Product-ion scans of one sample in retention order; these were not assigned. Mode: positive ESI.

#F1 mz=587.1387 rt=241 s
129.104 (6), 271.059 (49), 272.065 (10), 293.041 (21), 317.082 (45), 318.091 (6), 345.022 (8), 363.039 (10), 471.067 (6), 587.137 (100)

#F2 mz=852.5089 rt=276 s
233.117 (1), 850.504 (1), 852.511 (100)

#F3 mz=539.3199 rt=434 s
104.106 (14), 339.279 (4), 485.262 (15), 504.352 (5), 537.339 (12), 539.319 (100)

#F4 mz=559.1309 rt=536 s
223.064 (5), 225.060 (5), 285.011 (5), 287.009 (4), 299.060 (4), 301.060 (6), 355.071 (4), 356.070 (5), 357.065 (5), 559.131 (100)

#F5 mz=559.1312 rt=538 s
223.064 (8), 225.044 (9), 226.038 (4), 227.043 (5), 287.003 (4), 300.059 (4), 301.060 (8), 356.069 (5), 357.068 (10), 559.131 (100)

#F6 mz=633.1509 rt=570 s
223.063 (6), 225.044 (5), 299.062 (6), 301.059 (6), 355.070 (9), 356.070 (9), 357.067 (16), 358.074 (6), 373.101 (5), 633.150 (100)

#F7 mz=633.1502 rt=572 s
223.063 (7), 225.058 (5), 285.010 (4), 287.007 (6), 299.059 (8), 301.058 (8), 355.069 (6), 356.073 (7), 357.066 (15), 633.150 (100)

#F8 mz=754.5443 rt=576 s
164.008 (1), 184.073 (5), 615.495 (1), 754.544 (100)

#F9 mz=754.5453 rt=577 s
149.001 (1), 184.073 (10), 337.269 (1), 754.545 (100)

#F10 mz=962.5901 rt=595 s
681.343 (4), 682.351 (2), 683.361 (8), 684.367 (2), 799.545 (1), 962.591 (100)

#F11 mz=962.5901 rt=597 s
681.345 (5), 683.367 (4), 736.534 (8), 962.590 (100)

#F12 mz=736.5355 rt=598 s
184.074 (2), 619.470 (1), 717.442 (1), 736.533 (100)

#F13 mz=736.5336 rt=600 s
184.071 (5), 592.574 (4), 597.487 (3), 619.470 (8), 736.534 (100)

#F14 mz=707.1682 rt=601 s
223.062 (5), 299.066 (4), 301.058 (4), 355.069 (7), 356.070 (5), 357.068 (7), 358.068 (3), 359.029 (4), 361.028 (4), 707.169 (100)

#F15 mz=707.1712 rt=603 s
223.065 (7), 285.007 (5), 286.007 (5), 299.062 (5), 301.059 (5), 355.070 (10), 356.071 (8), 357.068 (11), 361.025 (5), 707.169 (100)

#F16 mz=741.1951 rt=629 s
149.043 (31), 167.055 (33), 225.045 (23), 239.094 (45), 299.060 (100), 300.062 (25), 301.059 (21), 355.072 (26), 359.030 (56), 415.034 (24)

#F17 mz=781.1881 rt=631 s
184.073 (62), 223.063 (9), 299.062 (11), 301.060 (6), 355.070 (14), 356.072 (9), 357.069 (16), 359.027 (5), 360.032 (6), 781.188 (100)

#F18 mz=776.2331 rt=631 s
184.072 (76), 223.062 (30), 285.009 (23), 299.062 (42), 355.069 (100), 356.074 (39), 357.070 (27), 359.028 (44), 371.099 (30), 429.089 (33)

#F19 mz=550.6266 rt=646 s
549.412 (4), 550.631 (100)

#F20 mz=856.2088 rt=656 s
299.065 (9), 355.070 (22), 356.070 (17), 357.070 (22), 358.068 (10), 359.030 (12), 361.028 (10), 371.101 (8), 373.098 (8), 856.208 (100)

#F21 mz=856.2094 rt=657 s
223.063 (12), 299.059 (13), 300.060 (10), 355.070 (20), 356.068 (14), 357.067 (30), 358.066 (9), 360.031 (11), 361.027 (8), 856.212 (100)

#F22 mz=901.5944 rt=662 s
157.123 (2), 591.378 (3), 878.592 (4), 899.641 (2), 901.599 (100)

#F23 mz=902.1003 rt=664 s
200.120 (5), 649.417 (3), 707.458 (3), 734.672 (3), 899.621 (3), 902.100 (100)

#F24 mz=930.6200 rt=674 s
117.094 (3), 164.007 (3), 533.332 (3), 591.379 (3), 719.460 (3), 762.505 (4), 763.506 (3), 823.547 (4), 928.642 (3), 930.622 (100)

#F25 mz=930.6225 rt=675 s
87.044 (4), 475.287 (5), 533.334 (5), 762.501 (4), 763.503 (4), 765.516 (4), 823.542 (4), 907.607 (4), 928.144 (4), 930.622 (100)

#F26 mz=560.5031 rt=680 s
559.390 (9), 559.526 (9), 560.433 (5), 560.503 (100)

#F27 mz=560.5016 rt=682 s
559.379 (9), 559.517 (12), 560.502 (100)

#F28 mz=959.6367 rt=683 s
99.078 (4), 287.186 (2), 475.290 (3), 534.329 (3), 603.517 (3), 649.418 (4), 765.499 (5), 766.500 (2), 957.191 (3), 959.640 (100)

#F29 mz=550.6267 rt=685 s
550.628 (100)

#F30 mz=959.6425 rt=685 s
99.082 (3), 533.340 (3), 649.421 (3), 707.456 (3), 765.490 (3), 959.642 (100)

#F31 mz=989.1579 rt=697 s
533.330 (3), 881.570 (4), 986.176 (4), 986.684 (3), 989.162 (100)

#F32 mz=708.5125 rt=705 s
439.202 (10), 495.267 (61), 496.274 (18), 551.329 (82), 552.332 (36), 607.392 (93), 608.395 (36), 609.406 (10), 663.456 (100), 664.458 (47)

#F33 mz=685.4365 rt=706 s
685.436 (100)

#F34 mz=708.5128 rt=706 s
439.202 (14), 495.266 (73), 496.270 (21), 551.328 (94), 552.332 (32), 607.391 (100), 608.394 (42), 663.453 (81), 664.456 (41), 665.461 (11)

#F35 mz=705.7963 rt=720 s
87.045 (5), 495.267 (12), 551.329 (10), 607.388 (20), 641.515 (8), 663.457 (11), 664.463 (7), 690.128 (9), 690.469 (6), 705.800 (100)

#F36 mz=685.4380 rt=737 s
683.434 (9), 685.437 (100)

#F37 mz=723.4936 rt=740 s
423.271 (16), 452.782 (9), 685.370 (9), 685.435 (100), 686.449 (44), 709.482 (19), 709.797 (10)

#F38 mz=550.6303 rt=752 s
298.345 (5), 550.630 (100)

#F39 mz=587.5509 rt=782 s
587.444 (2), 587.549 (100)

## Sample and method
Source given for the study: food metagenome
Instrument: maXis
Study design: Untargeted metabolomics of food samples from an Amazonian community along an urbanization gradient, compared with foods from a New York setting. Foods were extracted in ethanol and profiled by LC-MS/MS; no intervention design.
Preparation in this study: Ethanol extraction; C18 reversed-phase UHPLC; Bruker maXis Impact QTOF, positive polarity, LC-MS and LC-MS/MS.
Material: food
Food: Chicken soup
Extract: ethanol
Method: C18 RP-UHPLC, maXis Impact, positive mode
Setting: New York food
Study: UrbanizationGradient Foods
